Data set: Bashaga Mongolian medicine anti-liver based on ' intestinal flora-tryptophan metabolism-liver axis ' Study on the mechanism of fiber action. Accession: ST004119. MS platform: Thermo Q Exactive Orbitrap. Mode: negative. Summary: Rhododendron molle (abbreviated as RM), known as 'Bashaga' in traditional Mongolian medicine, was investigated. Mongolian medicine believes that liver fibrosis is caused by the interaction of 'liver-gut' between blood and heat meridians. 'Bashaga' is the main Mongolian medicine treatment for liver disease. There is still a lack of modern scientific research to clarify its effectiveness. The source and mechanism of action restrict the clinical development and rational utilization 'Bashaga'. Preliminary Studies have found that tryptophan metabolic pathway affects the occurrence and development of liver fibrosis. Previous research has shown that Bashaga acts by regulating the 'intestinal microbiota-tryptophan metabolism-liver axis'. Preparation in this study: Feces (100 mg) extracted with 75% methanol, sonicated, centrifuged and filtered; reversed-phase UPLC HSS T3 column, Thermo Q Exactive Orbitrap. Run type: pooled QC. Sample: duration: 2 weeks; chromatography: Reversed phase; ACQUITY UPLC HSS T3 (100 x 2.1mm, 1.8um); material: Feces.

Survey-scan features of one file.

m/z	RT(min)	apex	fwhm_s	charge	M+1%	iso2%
649.2686	5.43	3.1e5	9	1	36	-
593.1300	5.43	2.8e5	9	1	44	-
712.2641	5.43	1.1e5	9	-	-	-
633.2728	5.43	1.1e5	7	-	-	-
493.3172	5.43	9.2e4	15	-	-	-
459.1147	5.43	9.1e4	15	-	-	-
375.1943	5.43	8.3e4	9	-	-	-
549.2522	5.43	7.9e4	11	-	-	-
533.3480	5.43	7.9e4	9	-	-	-
112.9980	5.43	7.1e4	96	-	-	-
591.3184	5.43	6.8e4	26	-	-	-
218.8679	5.43	5.8e4	28	-	-	-
637.1387	5.43	4.9e4	15	-	-	-
113.0231	5.43	3.5e4	50	-	-	-
633.4002	5.47	4.7e5	7	-	-	-
554.7185	5.47	1.2e5	13	-	-	-
403.2489	5.47	1.1e5	11	-	-	-
163.0614	5.47	3.7e4	33	-	-	-
279.8609	5.47	3.6e4	15	-	-	-
327.8576	5.47	3.4e4	35	-	-	-
507.3694	5.47	3.1e4	13	-	-	-
264.8739	5.47	2.4e4	30	-	-	-
243.7549	5.47	2.2e4	30	-	-	-
519.2785	5.51	1.5e5	9	-	-	-
309.2071	5.51	1.4e5	20	1	25	-
513.2890	5.51	5.0e4	11	-	-	-
671.3478	5.51	3.8e4	9	-	-	-
451.2156	5.51	3.8e4	9	-	-	-
433.2594	5.51	3.7e4	33	-	-	-
387.2753	5.51	3.3e4	11	-	-	-
205.9226	5.51	3.1e4	28	-	-	-
495.3694	5.51	3.0e4	26	-	-	-
287.7467	5.51	2.7e4	39	-	-	-
472.8335	5.51	2.6e4	17	-	-	-
340.8546	5.51	2.3e4	11	-	-	-
407.2802	5.54	4.1e5	9	-	-	-
309.1707	5.54	3.8e5	9	-	-	-
465.2976	5.54	1.4e5	11	-	-	-
891.4740	5.54	1.2e5	7	-	-	-
456.0145	5.54	9.8e4	7	-	-	-
